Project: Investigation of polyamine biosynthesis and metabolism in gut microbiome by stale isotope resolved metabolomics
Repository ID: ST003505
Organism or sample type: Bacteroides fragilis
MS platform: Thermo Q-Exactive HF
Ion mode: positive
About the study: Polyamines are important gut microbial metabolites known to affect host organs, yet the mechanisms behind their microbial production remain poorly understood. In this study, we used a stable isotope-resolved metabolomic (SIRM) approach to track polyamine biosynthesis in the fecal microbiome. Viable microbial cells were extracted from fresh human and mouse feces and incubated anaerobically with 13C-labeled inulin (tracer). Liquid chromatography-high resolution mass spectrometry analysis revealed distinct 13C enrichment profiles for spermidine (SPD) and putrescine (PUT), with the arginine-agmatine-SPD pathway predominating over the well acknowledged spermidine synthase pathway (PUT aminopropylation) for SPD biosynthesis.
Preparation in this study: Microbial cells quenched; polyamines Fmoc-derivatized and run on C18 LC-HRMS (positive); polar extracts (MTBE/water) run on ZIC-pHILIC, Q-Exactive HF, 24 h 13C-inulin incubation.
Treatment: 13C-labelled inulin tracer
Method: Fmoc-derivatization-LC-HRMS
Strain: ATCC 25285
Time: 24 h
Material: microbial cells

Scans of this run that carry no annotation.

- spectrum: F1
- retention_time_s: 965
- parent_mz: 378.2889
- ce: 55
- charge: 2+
Peak m/z, Relative intensity
57.0707, 720
60.7751, 480
68.3191, 410
69.0707, 462
81.0706, 513
95.0861, 463
112.0284, 576
131.0021, 419
149.0125, 999
149.0956, 408
179.0857, 521
188.8579, 364
211.9854, 385
217.7155, 379
319.8709, 432
341.2375, 914
359.2480, 631
499.1032, 406

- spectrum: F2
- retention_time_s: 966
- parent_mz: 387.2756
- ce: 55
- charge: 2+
Peak m/z, Relative intensity
57.0707, 999
67.0550, 212
69.0706, 171
71.0863, 482
81.0705, 293
85.1018, 276
95.0860, 497
109.1015, 173
116.9636, 166
131.0003, 219
146.9740, 384
150.9899, 195
164.9847, 937
166.9848, 601
174.9901, 280
189.0059, 221
208.9957, 315
304.8655, 418

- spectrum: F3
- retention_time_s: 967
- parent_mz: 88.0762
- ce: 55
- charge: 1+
Peak m/z, Relative intensity
68.9441, 6
70.0659, 57
88.0763, 999

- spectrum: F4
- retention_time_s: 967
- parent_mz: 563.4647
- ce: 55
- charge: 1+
Peak m/z, Relative intensity
57.0706, 275
67.0551, 184
88.0631, 146
98.9416, 174
107.0497, 394
178.0782, 322
179.0857, 666
282.2794, 233
291.3556, 161
304.8676, 999
344.3041, 160
376.0763, 239
427.3259, 150

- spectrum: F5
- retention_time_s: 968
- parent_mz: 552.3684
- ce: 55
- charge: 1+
Peak m/z, Relative intensity
60.0452, 42
74.0608, 42
81.0706, 41
86.0607, 88
104.0710, 46
178.0778, 459
179.0857, 999
180.0892, 63
327.0790, 46

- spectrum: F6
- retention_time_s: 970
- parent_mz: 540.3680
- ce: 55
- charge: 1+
Peak m/z, Relative intensity
57.0707, 62
71.0863, 32
88.0400, 114
178.0779, 508
179.0857, 999
180.0890, 100
212.2374, 210
256.2271, 111
283.2823, 46
304.8751, 68

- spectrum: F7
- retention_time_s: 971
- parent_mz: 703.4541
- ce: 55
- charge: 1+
Peak m/z, Relative intensity
60.8871, 72
60.9210, 74
73.0476, 98
87.9280, 65
91.0579, 200
142.0161, 85
145.1883, 61
178.0780, 805
179.0862, 999
180.0894, 106
225.0430, 156
226.0436, 78
268.9789, 75
349.9767, 56
452.5209, 66

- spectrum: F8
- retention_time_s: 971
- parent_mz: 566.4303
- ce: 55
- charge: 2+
Peak m/z, Relative intensity
81.0705, 503
83.0862, 265
85.1018, 402
95.0861, 999
109.1016, 342
164.9848, 575
166.9850, 853
174.9905, 323
179.0858, 636
189.0058, 392
202.4934, 299
202.5050, 705
203.0214, 356
208.9957, 490
282.2790, 927
304.8768, 622
310.3102, 700
433.2458, 310

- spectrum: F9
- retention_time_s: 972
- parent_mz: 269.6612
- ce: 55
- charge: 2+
Peak m/z, Relative intensity
55.0550, 281
57.0708, 521
67.0549, 400
69.0706, 319
71.0863, 252
81.0706, 258
83.0861, 171
95.0862, 527
139.0027, 302
149.9458, 196
158.9827, 199
166.9851, 389
175.9851, 159
190.0005, 231
202.1535, 206
202.1644, 999
228.2325, 361
304.8745, 703

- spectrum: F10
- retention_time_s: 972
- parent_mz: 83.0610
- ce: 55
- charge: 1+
Peak m/z, Relative intensity
56.0503, 999
83.0610, 607

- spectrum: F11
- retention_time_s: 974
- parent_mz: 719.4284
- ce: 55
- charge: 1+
Peak m/z, Relative intensity
57.0707, 209
58.0660, 134
59.0241, 142
60.0653, 120
70.9311, 165
77.0777, 158
82.0883, 144
178.0779, 362
179.0858, 458
215.8235, 144
304.8697, 999
327.0795, 202
352.1403, 137
614.0090, 176
635.8455, 150
671.3149, 195

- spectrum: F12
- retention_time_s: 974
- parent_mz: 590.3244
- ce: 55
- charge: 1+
Peak m/z, Relative intensity
73.9894, 161
74.0064, 152
106.8924, 141
115.9371, 155
128.0186, 150
178.0779, 312
179.0853, 543
203.0995, 999
221.2694, 145
304.8635, 491
304.8844, 317
562.7389, 163

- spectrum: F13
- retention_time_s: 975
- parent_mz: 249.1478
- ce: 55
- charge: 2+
Peak m/z, Relative intensity
55.0551, 126
57.0707, 157
67.0550, 597
68.3944, 127
69.0706, 182
80.8165, 164
81.0705, 719
95.0860, 999
100.7049, 141
109.1017, 311
133.0649, 126
136.0872, 143
164.9845, 125
166.9857, 145
190.0009, 126
202.2385, 966
304.8661, 515
306.0473, 127

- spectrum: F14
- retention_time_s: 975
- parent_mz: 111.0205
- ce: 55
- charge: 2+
Peak m/z, Relative intensity
56.0503, 67
60.9497, 83
63.2119, 79
63.3572, 74
68.0503, 353
69.0455, 316
70.0659, 999
83.0610, 135
88.0048, 200
94.0656, 128
95.0611, 90
96.0688, 68
97.0101, 155
99.5128, 80
115.9645, 194
116.8104, 70
133.9749, 89
178.9913, 76

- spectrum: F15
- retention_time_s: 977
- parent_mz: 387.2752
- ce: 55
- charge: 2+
Peak m/z, Relative intensity
55.0550, 304
57.0707, 999
65.5132, 279
67.0550, 421
71.0862, 603
81.0705, 588
85.1017, 396
95.0861, 621
150.9902, 316
164.9849, 856
166.9850, 781
174.9902, 300
208.9957, 381
210.0054, 425
320.5390, 314
444.3010, 280
562.2701, 292
754.9390, 282

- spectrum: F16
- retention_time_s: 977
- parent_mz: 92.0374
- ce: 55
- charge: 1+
Peak m/z, Relative intensity
52.0191, 999
59.0414, 138
59.9311, 227
63.0534, 151
65.0395, 158
80.8801, 169
84.0616, 116
89.0027, 494

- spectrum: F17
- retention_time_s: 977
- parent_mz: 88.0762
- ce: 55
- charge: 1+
Peak m/z, Relative intensity
70.0659, 31
85.8961, 5
88.0763, 999

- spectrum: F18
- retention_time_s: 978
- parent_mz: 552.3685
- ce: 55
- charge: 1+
Peak m/z, Relative intensity
57.0707, 65
60.0452, 47
74.0607, 41
81.0706, 34
86.0608, 83
95.0860, 37
104.0710, 32
178.0779, 497
179.0858, 999
180.0891, 57
304.8636, 43
304.8838, 33
327.0784, 179
328.0817, 97

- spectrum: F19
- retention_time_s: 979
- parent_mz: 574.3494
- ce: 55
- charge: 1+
Peak m/z, Relative intensity
55.9427, 355
60.0453, 444
64.0934, 298
67.0550, 858
69.0706, 450
81.0706, 914
83.0863, 371
93.0704, 630
178.0781, 461
179.0857, 999
275.2710, 337
304.8720, 343
384.3482, 318
548.1151, 349

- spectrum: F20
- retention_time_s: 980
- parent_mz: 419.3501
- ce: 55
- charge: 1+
Peak m/z, Relative intensity
57.0708, 70
67.9707, 71
108.9281, 66
120.0811, 208
141.8457, 82
176.8009, 67
178.0780, 630
179.0860, 999
180.0891, 249
193.9762, 66
251.0469, 248
304.8636, 79
371.1469, 81
375.0107, 106
375.0428, 73

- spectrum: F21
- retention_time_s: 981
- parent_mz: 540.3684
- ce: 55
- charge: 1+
Peak m/z, Relative intensity
57.0707, 85
88.0400, 116
178.0779, 500
179.0858, 999
180.0889, 96
212.2374, 234
256.2272, 123
283.2816, 37

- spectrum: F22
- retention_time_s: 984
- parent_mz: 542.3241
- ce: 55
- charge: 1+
Peak m/z, Relative intensity
55.9360, 170
72.9163, 173
178.0779, 639
179.0863, 999
180.0890, 542
211.9875, 212
212.2374, 226
251.8116, 176
292.9078, 177

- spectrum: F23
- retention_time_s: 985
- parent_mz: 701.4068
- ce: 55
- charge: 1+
Peak m/z, Relative intensity
112.9049, 341
119.0859, 999
120.0892, 455
139.9160, 357
147.9658, 382
201.9855, 360
374.8865, 461
386.7795, 375
415.9906, 385
652.1752, 410
674.3721, 424

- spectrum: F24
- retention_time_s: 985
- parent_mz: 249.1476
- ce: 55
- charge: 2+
Peak m/z, Relative intensity
57.0706, 214
60.9008, 235
67.0550, 627
69.0705, 216
71.1723, 221
79.0550, 224
81.0706, 714
95.0861, 999
98.5490, 226
109.1015, 264
121.1016, 226
192.1289, 226
204.5955, 290
204.6051, 752
226.0459, 306
297.5753, 241
304.8597, 385
304.8784, 427

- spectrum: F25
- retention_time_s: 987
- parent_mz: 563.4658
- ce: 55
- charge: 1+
Peak m/z, Relative intensity
67.0549, 361
69.0342, 375
74.0776, 307
81.0706, 357
83.0497, 405
107.0495, 578
150.8659, 260
178.0778, 437
179.0857, 999
198.8584, 315
533.4400, 291

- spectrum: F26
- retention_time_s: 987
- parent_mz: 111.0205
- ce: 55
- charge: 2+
Peak m/z, Relative intensity
68.0502, 344
69.0454, 368
70.0658, 999
80.6464, 50
83.0611, 160
84.0813, 59
85.0766, 78
88.0050, 155
88.0472, 56
93.0452, 81
94.0657, 98
96.0687, 107
97.0101, 102
100.5503, 49
115.9645, 85
139.4578, 56
160.9530, 47
206.7068, 127

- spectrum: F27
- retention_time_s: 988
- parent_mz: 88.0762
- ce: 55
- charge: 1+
Peak m/z, Relative intensity
70.0659, 52
72.0452, 7
88.0762, 999

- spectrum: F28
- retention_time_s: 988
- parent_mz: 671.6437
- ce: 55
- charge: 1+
Peak m/z, Relative intensity
55.0550, 642
67.0550, 754
69.0706, 899
81.0704, 999
93.0704, 453
95.0861, 412
97.1020, 375
119.0859, 559
140.0683, 337
179.0858, 531
211.9832, 333
285.2385, 320
288.9612, 328
346.0933, 305
356.9106, 386
387.0604, 332
432.7250, 380
550.0968, 356

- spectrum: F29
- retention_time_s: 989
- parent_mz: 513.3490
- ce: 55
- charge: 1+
Peak m/z, Relative intensity
57.0707, 199
76.9399, 44
178.0780, 54
195.0569, 67
213.0671, 102
274.0929, 42
289.0989, 999
290.1022, 41
345.1618, 636
356.0473, 39
375.3347, 48
401.2232, 214
478.8584, 41

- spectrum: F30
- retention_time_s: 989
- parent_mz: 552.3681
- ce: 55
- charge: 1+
Peak m/z, Relative intensity
55.0550, 43
57.0707, 88
60.0453, 53
67.0550, 42
74.0608, 36
81.0706, 44
86.0606, 104
95.0859, 40
104.0708, 44
178.0779, 560
179.0857, 999
180.0887, 97
233.0357, 40
304.8661, 114
327.0782, 234
328.0818, 141

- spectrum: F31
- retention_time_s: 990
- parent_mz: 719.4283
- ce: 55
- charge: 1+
Peak m/z, Relative intensity
67.8943, 245
178.0780, 999
179.0859, 482
185.0262, 251
218.0845, 381
324.6777, 250
476.7673, 265
589.8850, 346
596.3807, 319

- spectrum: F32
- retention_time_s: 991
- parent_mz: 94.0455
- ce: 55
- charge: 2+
Peak m/z, Relative intensity
53.0395, 258
53.5703, 222
54.0346, 620
56.3153, 243
65.2771, 241
67.0550, 999
67.9062, 248
68.0381, 276
68.0503, 891
71.0298, 937
73.6940, 222
73.7493, 242
80.0350, 376
82.5378, 242
91.0547, 292
96.0448, 376
115.6987, 236
167.4371, 225

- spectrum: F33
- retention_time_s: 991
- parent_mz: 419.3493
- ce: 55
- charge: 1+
Peak m/z, Relative intensity
54.0487, 86
57.0707, 90
68.9356, 90
103.0541, 103
112.0557, 78
121.0400, 76
149.0234, 138
178.0777, 325
179.0856, 999
180.0888, 113
382.8323, 96
386.3217, 90

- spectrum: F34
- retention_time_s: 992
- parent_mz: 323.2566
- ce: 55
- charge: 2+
Peak m/z, Relative intensity
55.0551, 146
57.0708, 282
67.0550, 218
69.0707, 215
71.0864, 145
81.0706, 226
83.0861, 94
95.0861, 234
98.0605, 103
133.0350, 174
238.9361, 90
281.1956, 112
301.2222, 161
319.2335, 999
320.2368, 225
323.2587, 470
362.7968, 91
573.4725, 93

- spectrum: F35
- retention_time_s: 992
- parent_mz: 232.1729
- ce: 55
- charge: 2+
Peak m/z, Relative intensity
57.0707, 470
65.7725, 216
65.7747, 230
67.0549, 222
71.2403, 217
75.9819, 226
85.9124, 218
103.0244, 560
126.0404, 210
133.0346, 999
151.0455, 304
156.0504, 401
171.5630, 211
174.1282, 418
183.4443, 209
215.0907, 236
242.4441, 236
277.8040, 219

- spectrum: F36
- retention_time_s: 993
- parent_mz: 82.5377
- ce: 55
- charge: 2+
Peak m/z, Relative intensity
55.0550, 39
56.0503, 999

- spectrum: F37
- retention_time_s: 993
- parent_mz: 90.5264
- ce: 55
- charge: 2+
Peak m/z, Relative intensity
57.9356, 89
87.0046, 94
88.0049, 293
89.0025, 62
97.0101, 269
98.0077, 62
98.9620, 48
99.5128, 123
102.9567, 49
113.9640, 282
115.9644, 999
116.9722, 475
117.9598, 254
118.9677, 99
131.9745, 113
133.9749, 237
135.9701, 70
156.9909, 114

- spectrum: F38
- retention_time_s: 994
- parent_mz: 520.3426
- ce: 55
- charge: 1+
Peak m/z, Relative intensity
69.0706, 35
81.0705, 42
95.0860, 33
178.0778, 550
179.0857, 999
180.0889, 70
304.8738, 40

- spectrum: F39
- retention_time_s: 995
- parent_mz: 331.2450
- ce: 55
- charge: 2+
Peak m/z, Relative intensity
56.9656, 334
57.0707, 318
67.0549, 145
71.0862, 196
77.0090, 199
81.0704, 184
95.0859, 228
100.0249, 145
118.0353, 192
149.0121, 237
178.0776, 193
179.0856, 305
204.3737, 334
299.1896, 999
304.8703, 253
306.2285, 242
308.2440, 378
317.2000, 800

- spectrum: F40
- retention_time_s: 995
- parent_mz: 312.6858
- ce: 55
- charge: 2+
Peak m/z, Relative intensity
55.0551, 107
57.0707, 257
63.1422, 87
67.0551, 86
68.3146, 86
71.0862, 132
81.0706, 148
93.0373, 131
95.0863, 127
95.3149, 81
131.6738, 83
145.7796, 86
159.2868, 81
178.0779, 464
179.0858, 999
297.5468, 93
308.2435, 160
478.1736, 92

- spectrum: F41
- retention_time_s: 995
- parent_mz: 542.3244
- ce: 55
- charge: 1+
Peak m/z, Relative intensity
52.0757, 40
57.0708, 57
71.0189, 45
71.0211, 43
173.1352, 48
178.0779, 687
179.0859, 999
180.0892, 193
204.9237, 89
204.9349, 95
304.8705, 132
319.2341, 79
321.2396, 52
353.6634, 50
375.7543, 49
525.9592, 46

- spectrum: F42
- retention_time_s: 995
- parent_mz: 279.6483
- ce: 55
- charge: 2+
Peak m/z, Relative intensity
55.0551, 73
56.9656, 71
57.0707, 85
67.0550, 76
69.0706, 94
81.0705, 102
83.0861, 86
95.0860, 99
109.1015, 46
149.0235, 835
150.0268, 103
178.0779, 778
179.0860, 999
180.0893, 95
209.0447, 50
286.2227, 48
324.2215, 277
325.2237, 50

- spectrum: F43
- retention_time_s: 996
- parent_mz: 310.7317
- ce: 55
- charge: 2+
Peak m/z, Relative intensity
55.0551, 271
56.9656, 390
57.0708, 421
67.0549, 142
69.0706, 486
71.0863, 211
72.0452, 327
81.0705, 215
83.0862, 293
93.0371, 140
93.0704, 142
95.0861, 346
97.1017, 167
149.0123, 148
178.0777, 271
179.0857, 999
299.1895, 517
317.2005, 588

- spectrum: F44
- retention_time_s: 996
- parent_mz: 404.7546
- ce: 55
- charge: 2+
Peak m/z, Relative intensity
57.0707, 373
129.0186, 100
147.1170, 999
179.0857, 147
206.3056, 140
271.0585, 143
289.0687, 571
290.0710, 117
295.0951, 182
304.8708, 111
347.0898, 158
365.0997, 426
366.1020, 123
376.3072, 155
377.1038, 101
421.1635, 193
477.2264, 133
478.2291, 99

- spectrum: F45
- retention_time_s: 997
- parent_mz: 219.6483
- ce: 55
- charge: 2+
Peak m/z, Relative intensity
56.9656, 611
57.0707, 260
67.0549, 215
81.0704, 298
95.0862, 313
121.1013, 328
131.0016, 241
133.1012, 248
149.0125, 810
167.0229, 273
174.0250, 680
178.0781, 443
179.0857, 838
192.0344, 582
197.0403, 282
203.1431, 999
208.4652, 205
210.0437, 315

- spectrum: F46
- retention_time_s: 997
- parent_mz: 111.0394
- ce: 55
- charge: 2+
Peak m/z, Relative intensity
65.7524, 192
68.0503, 195
68.9830, 212
70.0658, 999
86.9936, 475
88.0051, 444
97.0104, 577
98.0079, 230
99.5128, 226
100.0251, 475
105.0040, 546
105.5366, 190
106.0046, 204
107.0012, 270
115.9649, 546
128.0196, 212
133.9752, 217
204.6378, 649

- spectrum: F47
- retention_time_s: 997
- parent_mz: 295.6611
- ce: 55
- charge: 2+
Peak m/z, Relative intensity
54.0423, 142
56.9657, 588
57.3964, 142
65.6306, 137
65.6679, 161
71.3190, 149
79.1635, 137
81.0706, 183
87.8670, 156
119.0193, 248
130.0179, 320
178.0780, 414
179.0863, 999
227.3673, 143
304.8609, 280
304.8819, 575
313.2049, 211
327.5356, 142

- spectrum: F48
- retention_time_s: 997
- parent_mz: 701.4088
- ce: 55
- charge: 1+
Peak m/z, Relative intensity
119.0859, 431
154.9420, 414
172.9529, 999
179.0856, 267
190.9629, 413
210.9686, 327
214.7591, 275
226.9312, 259
228.9785, 287
241.9732, 427
270.1675, 254
304.8641, 373
304.8812, 297
327.6569, 267
345.0436, 271
367.7086, 261
589.9453, 335
649.5616, 288

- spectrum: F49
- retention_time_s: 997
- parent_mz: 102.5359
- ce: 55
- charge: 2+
Peak m/z, Relative intensity
56.9656, 999
65.6110, 242
68.2512, 271
69.6759, 247
71.0491, 236
71.0638, 252
74.0609, 229
74.0949, 283
74.0971, 484
79.0187, 350
80.6564, 284
87.3868, 228
94.4078, 227
113.7809, 260
114.0215, 301
114.9886, 229
122.0623, 223
205.3524, 942

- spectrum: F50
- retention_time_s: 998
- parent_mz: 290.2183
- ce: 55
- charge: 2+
Peak m/z, Relative intensity
56.9657, 642
57.0707, 322
63.0691, 247
81.0706, 384
84.9604, 195
95.0860, 291
100.0250, 271
118.0353, 466
149.0123, 226
149.0487, 388
175.0648, 217
178.0779, 481
179.0863, 999
209.1231, 210
238.9381, 294
256.9485, 283
299.1885, 728
317.2004, 653

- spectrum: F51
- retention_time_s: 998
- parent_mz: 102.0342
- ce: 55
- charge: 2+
Peak m/z, Relative intensity
50.7469, 507
51.4335, 610
56.9657, 579
58.5113, 504
59.0613, 999
65.4205, 574
65.5981, 519
65.6363, 638
68.2898, 557
68.2961, 670
72.8333, 519
77.3006, 526
79.0185, 591
80.6140, 534
84.7308, 503
114.7584, 605
123.2456, 540

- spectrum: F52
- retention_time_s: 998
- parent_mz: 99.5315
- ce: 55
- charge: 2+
Peak m/z, Relative intensity
50.0125, 89
56.0502, 105
56.9656, 108
58.0296, 999
58.0660, 121
65.7617, 106
67.9022, 100
68.5805, 85
69.0343, 669
71.1901, 82
71.2900, 91
74.1790, 90
80.7464, 101
82.0658, 299
84.0063, 94
84.3992, 83
106.9266, 82
115.2086, 83

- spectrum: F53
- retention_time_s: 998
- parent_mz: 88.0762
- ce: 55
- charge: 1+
Peak m/z, Relative intensity
70.0659, 20
80.9333, 5
88.0763, 999

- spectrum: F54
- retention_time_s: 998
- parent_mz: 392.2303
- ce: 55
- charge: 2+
Peak m/z, Relative intensity
57.0707, 308
71.0864, 48
91.0549, 46
147.1169, 426
149.0235, 999
150.0270, 67
179.0857, 116
230.9735, 46
248.9839, 75
287.0358, 289
305.0463, 620
306.0502, 64
310.0523, 45
311.0723, 89
328.0624, 47
361.1093, 52
475.1936, 67
567.2772, 60

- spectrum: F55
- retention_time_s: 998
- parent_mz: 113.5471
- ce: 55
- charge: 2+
Peak m/z, Relative intensity
54.0347, 133
55.0551, 104
56.0503, 104
69.0707, 310
70.0659, 172
71.9410, 386
71.9526, 263
72.0814, 246
72.9379, 999
79.0550, 427
83.0611, 176
90.9483, 627
91.0580, 175
96.0812, 512
98.9961, 99
119.9576, 102
181.8957, 112
206.6930, 248

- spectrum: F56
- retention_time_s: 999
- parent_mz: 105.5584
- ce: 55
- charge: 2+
Peak m/z, Relative intensity
56.9657, 73
64.9280, 999
65.5862, 77
65.5973, 70
71.0512, 82
74.0432, 71
77.1708, 72
79.0550, 98
90.5314, 300
91.4819, 131
95.0498, 148
99.5366, 265
102.0395, 113
103.0548, 83
123.9645, 126
138.7738, 76
206.1414, 114
206.1529, 117

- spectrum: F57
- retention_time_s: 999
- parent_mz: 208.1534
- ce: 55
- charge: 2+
Peak m/z, Relative intensity
55.0551, 221
56.9656, 312
67.0550, 212
81.0705, 190
84.9604, 305
95.0861, 149
115.9645, 187
117.9599, 999
118.9677, 320
135.9702, 391
158.0663, 307
158.9864, 153
176.0771, 191
181.0651, 470
186.0616, 152
187.6405, 158
196.6456, 275
205.6508, 150

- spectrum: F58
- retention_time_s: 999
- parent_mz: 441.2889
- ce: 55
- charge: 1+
Peak m/z, Relative intensity
56.9656, 202
84.9604, 645
98.9759, 604
102.9707, 165
116.9863, 939
120.9810, 63
125.9867, 48
134.9967, 999
140.0020, 148
143.9972, 43
153.0071, 117
158.0126, 219
178.0782, 88
179.0856, 64
181.0285, 38
304.8735, 87
351.2585, 31

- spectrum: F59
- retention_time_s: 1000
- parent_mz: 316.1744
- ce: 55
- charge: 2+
Peak m/z, Relative intensity
55.0551, 36
56.9656, 152
57.0707, 41
69.0706, 37
84.9604, 77
112.0074, 45
130.0178, 411
148.0283, 223
153.0336, 32
155.9968, 34
171.0442, 55
174.0078, 133
176.9389, 32
178.0778, 373
179.0858, 999
180.0889, 106
192.0181, 54
208.9781, 35

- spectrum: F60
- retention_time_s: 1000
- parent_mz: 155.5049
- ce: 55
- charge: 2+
Peak m/z, Relative intensity
56.9656, 244
72.0815, 169
72.9379, 999
73.0768, 112
90.9483, 497
98.0718, 251
103.0244, 112
108.9586, 114
110.0715, 83
112.0874, 123
113.9641, 955
114.1030, 337
131.9745, 325
133.0347, 103
146.0663, 98
150.0075, 81
204.5580, 127
304.8723, 84

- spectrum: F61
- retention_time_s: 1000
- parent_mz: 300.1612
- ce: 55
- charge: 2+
Peak m/z, Relative intensity
56.9656, 88
57.0707, 43
84.9604, 32
178.0779, 520
179.0859, 999
180.0891, 120
293.1792, 53
306.2107, 42
324.2213, 341
325.2245, 62
326.2279, 34
342.2321, 44

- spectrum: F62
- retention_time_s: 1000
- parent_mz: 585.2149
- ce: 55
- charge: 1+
Peak m/z, Relative intensity
70.9951, 290
71.0875, 361
72.0760, 292
74.0793, 329
178.0780, 488
179.0858, 999
249.2985, 277
293.7978, 319
343.0999, 306
576.8937, 342

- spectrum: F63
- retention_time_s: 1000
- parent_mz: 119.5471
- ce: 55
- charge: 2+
Peak m/z, Relative intensity
60.0772, 125
60.6661, 101
60.7564, 111
68.4266, 86
71.0393, 109
71.0866, 92
71.1328, 95
71.2021, 95
74.0768, 86
77.2568, 98
77.3414, 88
84.1841, 94
91.0548, 999
98.1277, 84
145.0979, 85
170.8504, 103
206.8509, 198
237.7529, 88

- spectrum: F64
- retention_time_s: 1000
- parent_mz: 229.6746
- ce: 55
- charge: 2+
Peak m/z, Relative intensity
56.9656, 999
67.0550, 194
69.0707, 201
84.9604, 646
116.9862, 228
134.9965, 191
176.9385, 194
179.0854, 291
187.6405, 191
188.6481, 338
190.9542, 232
196.6458, 583
197.1475, 371
197.6537, 431
205.6510, 294
206.6591, 697
209.1614, 231
218.1665, 228

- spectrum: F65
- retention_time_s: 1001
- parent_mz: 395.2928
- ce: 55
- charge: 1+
Peak m/z, Relative intensity
56.9656, 302
72.8909, 37
81.0704, 46
84.9603, 148
98.9758, 571
116.9863, 998
134.9966, 999
140.0021, 133
153.0072, 95
158.0126, 234
176.9389, 58
179.0855, 39
211.1953, 40
254.7675, 44
299.1896, 125
300.8887, 43
313.2050, 41
317.2004, 39

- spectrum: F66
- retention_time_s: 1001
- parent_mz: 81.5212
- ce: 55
Peak m/z, Relative intensity
56.9656, 999
58.5053, 96
67.5106, 237
71.0299, 54
76.5159, 109
79.0185, 47

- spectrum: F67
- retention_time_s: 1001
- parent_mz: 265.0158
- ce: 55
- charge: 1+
Peak m/z, Relative intensity
56.9656, 317
84.9603, 403
127.0732, 74
134.9991, 320
153.0094, 193
162.9940, 577
172.9786, 136
178.0780, 468
179.0860, 465
190.9889, 999
191.9899, 121
200.9736, 130
203.1436, 118
214.0053, 156
218.9837, 828
219.1745, 250
220.1775, 76
242.0002, 150

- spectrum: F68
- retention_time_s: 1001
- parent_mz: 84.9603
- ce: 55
Peak m/z, Relative intensity
56.9656, 833
71.9526, 196
84.9603, 999

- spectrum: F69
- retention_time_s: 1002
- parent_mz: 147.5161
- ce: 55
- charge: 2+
Peak m/z, Relative intensity
63.1556, 33
64.9280, 588
88.9531, 185
104.9082, 32
105.9542, 144
106.9637, 65
123.9647, 999

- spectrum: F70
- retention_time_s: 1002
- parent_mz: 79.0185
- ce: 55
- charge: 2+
Peak m/z, Relative intensity
52.2905, 90
56.9656, 999
57.0132, 107
57.9220, 97
61.0910, 122
62.4196, 108
63.5255, 110
76.5159, 399
85.5210, 282
88.4307, 112
94.3633, 100
96.0545, 106
130.8173, 92
157.4752, 102

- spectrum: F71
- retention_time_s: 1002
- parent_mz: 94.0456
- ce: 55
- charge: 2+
Peak m/z, Relative intensity
50.7097, 139
56.2861, 147
57.2737, 137
57.2939, 129
58.2746, 132
58.7728, 141
60.1269, 146
71.0299, 999
71.2053, 161
71.3050, 177
72.3927, 166
74.4764, 166
77.3631, 172
80.0351, 201
85.3794, 163
98.2666, 165
136.0462, 172
145.9458, 175

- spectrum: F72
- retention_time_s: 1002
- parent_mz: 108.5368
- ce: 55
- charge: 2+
Peak m/z, Relative intensity
56.9655, 202
67.0550, 524
67.9356, 322
67.9526, 292
68.2269, 267
68.3134, 202
68.4529, 257
71.8374, 201
74.2160, 195
81.0706, 246
82.0658, 214
93.0579, 999
94.1473, 195
125.5971, 207
173.9868, 242
193.0140, 217
201.0819, 225
208.5964, 308

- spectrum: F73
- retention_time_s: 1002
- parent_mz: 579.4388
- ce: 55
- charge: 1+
Peak m/z, Relative intensity
56.9656, 922
79.8755, 360
84.9604, 999
116.1437, 318
158.9274, 387
176.9386, 777
178.0775, 689
179.0857, 657
204.9330, 426
211.9831, 351
232.9280, 725
232.9998, 358
241.0541, 519
250.9393, 517
273.0436, 479
299.1900, 889
317.2003, 969
392.8611, 324

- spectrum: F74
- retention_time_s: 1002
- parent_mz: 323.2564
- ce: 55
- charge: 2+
Peak m/z, Relative intensity
56.9656, 229
57.0707, 256
69.0707, 79
71.0863, 136
81.0705, 138
84.9603, 179
95.0861, 142
133.0347, 219
156.0505, 71
178.0778, 232
179.0858, 440
281.1967, 103
299.2068, 95
301.2230, 189
319.2331, 999
320.2351, 238
341.2373, 133
342.2491, 103
